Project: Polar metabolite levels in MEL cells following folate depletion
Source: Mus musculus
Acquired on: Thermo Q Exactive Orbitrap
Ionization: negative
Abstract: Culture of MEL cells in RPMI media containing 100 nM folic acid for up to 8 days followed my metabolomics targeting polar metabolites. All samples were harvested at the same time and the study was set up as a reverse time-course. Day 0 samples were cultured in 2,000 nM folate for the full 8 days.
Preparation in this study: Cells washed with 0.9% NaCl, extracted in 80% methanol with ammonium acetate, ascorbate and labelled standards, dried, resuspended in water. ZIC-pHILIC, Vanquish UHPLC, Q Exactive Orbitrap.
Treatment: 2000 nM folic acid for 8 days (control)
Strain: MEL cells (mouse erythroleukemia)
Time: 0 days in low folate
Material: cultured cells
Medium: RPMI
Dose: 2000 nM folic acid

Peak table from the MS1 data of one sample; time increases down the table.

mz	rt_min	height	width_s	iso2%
250.146	5.60	4.9e4	22	-
330.132	5.60	4.6e4	23	-
136.108	5.60	4.6e4	23	-
154.051	5.60	2.7e4	13	-
144.031	5.62	4.8e5	49	-
89.047	5.62	1.6e5	13	-
372.972	5.64	2.9e5	69	-
188.021	5.64	8.8e4	49	-
242.008	5.64	5.4e4	29	-
89.015	5.64	5.1e4	30	-
125.036	5.64	5.1e4	34	-
201.114	5.64	3.8e4	12	-
121.041	5.64	3.2e4	20	-
467.194	5.64	3.1e4	17	-
89.053	5.67	2.0e5	62	-
257.090	5.67	9.6e4	17	-
296.991	5.67	4.2e4	45	-
255.124	5.67	3.4e4	13	-
165.093	5.67	3.3e4	17	-
125.901	5.69	4.9e4	17	-
211.135	5.69	4.2e4	23	-
126.031	5.69	3.4e4	20	-
133.032	5.72	1.0e5	68	-
371.976	5.72	8.7e4	64	-
140.966	5.72	5.8e4	80	-
146.966	5.72	4.1e4	51	-
128.033	5.72	3.4e4	9	-
103.004	5.72	2.8e4	7	-
194.940	5.74	9.8e4	13	-
295.997	5.74	5.4e4	34	-
173.027	5.74	4.7e4	27	-
227.166	5.74	3.3e4	12	-
225.150	5.74	3.2e4	30	-
88.997	5.76	1.9e5	22	-
89.016	5.76	7.0e4	42	-
214.084	5.76	5.7e4	10	-
327.181	5.76	5.0e4	37	-
219.078	5.76	3.1e4	9	-
156.944	5.79	7.3e4	11	-
191.108	5.79	3.9e4	42	-
86.025	5.79	3.5e4	115	-
118.958	5.79	3.3e4	17	-
112.041	5.81	5.9e4	123	-
201.078	5.81	3.2e4	11	-
292.193	5.81	3.2e4	19	-
156.006	5.84	4.2e4	10	-
88.637	5.84	3.5e4	13	-
186.974	5.84	3.1e4	10	-
238.010	5.84	2.8e4	11	-
150.018	5.86	3.7e4	16	-
139.976	5.86	2.8e4	9	-
134.048	5.88	9.0e4	19	-
261.007	5.88	8.8e4	23	-
110.036	5.88	6.2e4	13	-
162.961	5.88	4.0e4	157	-
146.025	5.88	3.6e4	16	-
125.047	5.91	3.3e5	19	-
210.983	5.91	1.7e5	105	-
334.079	5.91	5.8e4	26	-
266.152	5.91	5.1e4	13	-
337.206	5.91	4.5e4	13	-
89.002	5.93	1.7e5	14	-
467.194	5.93	2.6e4	9	-
341.197	5.93	2.5e4	13	-
99.045	5.96	3.0e4	16	-
89.006	5.96	2.9e4	16	-
164.057	5.96	2.5e4	9	-
130.083	5.98	1.4e5	16	-
178.044	5.98	4.1e4	14	-
254.009	5.98	3.8e4	7	-
169.088	5.98	3.5e4	30	-
352.090	6.00	1.0e5	26	-
125.900	6.00	3.9e4	22	-
142.999	6.03	4.7e5	7	-
130.084	6.03	1.1e5	9	-
161.065	6.03	8.2e4	33	-
258.080	6.03	5.9e4	37	-
321.211	6.03	3.5e4	14	-
147.947	6.03	3.3e4	17	-
89.003	6.05	1.6e5	36	-
130.093	6.05	1.5e5	23	-
74.994	6.05	6.8e4	101	-
123.057	6.05	5.0e4	22	-
209.990	6.05	4.5e4	132	-
199.062	6.05	3.6e4	13	-
149.046	6.08	1.1e5	62	-
130.094	6.08	6.0e4	13	-
89.022	6.10	4.1e5	14	-
232.047	6.10	9.8e4	20	-
114.937	6.10	9.5e4	32	-
126.020	6.10	7.2e4	81	-
136.992	6.10	5.2e4	27	-
155.072	6.10	5.0e4	9	-
267.074	6.12	9.8e4	20	-
159.030	6.12	8.5e4	24	-
289.044	6.12	8.4e4	11	-
124.041	6.12	5.7e4	42	-
213.002	6.15	1.3e5	62	-
217.036	6.15	6.7e4	46	-
156.031	6.17	9.4e4	49	-
228.010	6.17	6.3e4	56	-
287.058	6.17	5.6e4	56	-
340.205	6.17	5.4e4	9	-
263.017	6.17	4.5e4	16	-
86.025	6.17	4.4e4	14	-
352.214	6.17	4.3e4	9	-
272.059	6.17	3.4e4	14	-
187.049	6.19	3.8e5	56	-
142.051	6.19	6.1e4	26	-
121.032	6.19	5.7e4	68	-
227.003	6.19	5.1e4	13	-
114.981	6.19	4.0e4	17	-
129.024	6.22	1.4e5	23	-
133.015	6.22	9.5e4	30	-
216.015	6.22	9.5e4	22	-
125.901	6.22	8.5e4	16	-
154.015	6.22	7.8e4	48	-
191.031	6.22	7.2e4	6	-
166.997	6.22	6.7e4	30	-
199.013	6.24	2.2e5	40	-
193.024	6.24	2.2e5	66	-
382.064	6.24	1.7e5	36	-
152.981	6.24	1.7e5	32	-
164.057	6.24	5.0e4	16	-
396.350	6.24	4.7e4	36	-
89.022	6.27	4.3e5	12	-
172.026	6.27	1.5e5	60	-
151.002	6.27	1.1e5	22	-
114.025	6.27	1.1e5	43	-
503.197	6.27	7.9e4	24	-
457.176	6.27	7.6e4	22	-
208.047	6.27	7.2e4	43	-
384.099	6.27	5.9e4	36	-
113.996	6.27	4.7e4	12	-
189.042	6.27	4.7e4	13	-
274.021	6.27	4.2e4	55	-
256.992	6.29	1.5e5	22	-
181.012	6.29	1.3e5	57	-
218.031	6.29	1.2e5	36	-
127.004	6.29	1.1e5	43	-
313.005	6.29	9.5e4	25	-
429.153	6.29	6.6e4	36	-
402.062	6.29	6.5e4	32	-
235.028	6.29	5.3e4	17	-
281.052	6.31	3.6e5	26	-
369.009	6.31	3.4e5	25	-
379.017	6.31	1.1e5	35	-
517.212	6.31	1.0e5	22	-
270.976	6.31	8.5e4	42	-
149.035	6.31	8.4e4	26	-
463.055	6.31	6.9e4	29	-
128.980	6.31	5.9e4	36	-
271.027	6.31	5.7e4	35	-
485.206	6.31	5.1e4	26	-
191.092	6.31	4.4e4	10	-
187.111	6.31	4.2e4	13	-
194.992	6.34	4.5e5	30	-
132.982	6.34	1.5e5	10	-
116.983	6.34	1.2e5	27	-
191.029	6.34	1.1e5	23	-
408.048	6.34	8.3e4	20	-
392.049	6.34	8.3e4	46	-
162.041	6.34	8.2e4	25	-
247.064	6.34	6.4e4	29	-
191.108	6.34	6.1e4	13	-
156.999	6.34	5.6e4	26	-
211.023	6.34	5.4e4	39	-
277.145	6.34	4.9e4	26	-
118.023	6.34	4.8e4	16	-
221.013	6.36	4.7e5	32	-
401.059	6.36	4.4e5	29	-
115.021	6.36	4.1e5	53	-
367.016	6.36	1.7e5	22	-
481.066	6.36	1.7e5	16	-
387.020	6.36	1.5e5	33	-
217.017	6.36	1.5e5	24	-
373.023	6.36	1.4e5	22	-
306.052	6.36	1.3e5	25	-
290.946	6.36	1.2e5	39	-
275.059	6.36	1.0e5	20	-
308.987	6.36	9.7e4	25	-
308.052	6.36	6.8e4	22	-
325.019	6.36	6.4e4	26	-
389.054	6.36	6.4e4	29	-
487.022	6.36	5.6e4	20	-
251.042	6.36	5.0e4	19	-
187.127	6.36	4.7e4	49	-
263.041	6.39	5.1e5	36	-
165.041	6.39	5.1e5	35	-
288.054	6.39	2.7e5	36	-
88.988	6.39	2.0e5	29	-
281.016	6.39	1.6e5	23	-
156.054	6.39	8.5e4	25	-
141.020	6.39	7.6e4	27	-
363.039	6.39	6.5e4	22	-
198.022	6.39	5.7e4	38	-
316.049	6.39	5.6e4	19	-
305.033	6.39	5.6e4	14	-
272.945	6.39	5.4e4	36	-
275.041	6.39	5.3e4	29	-
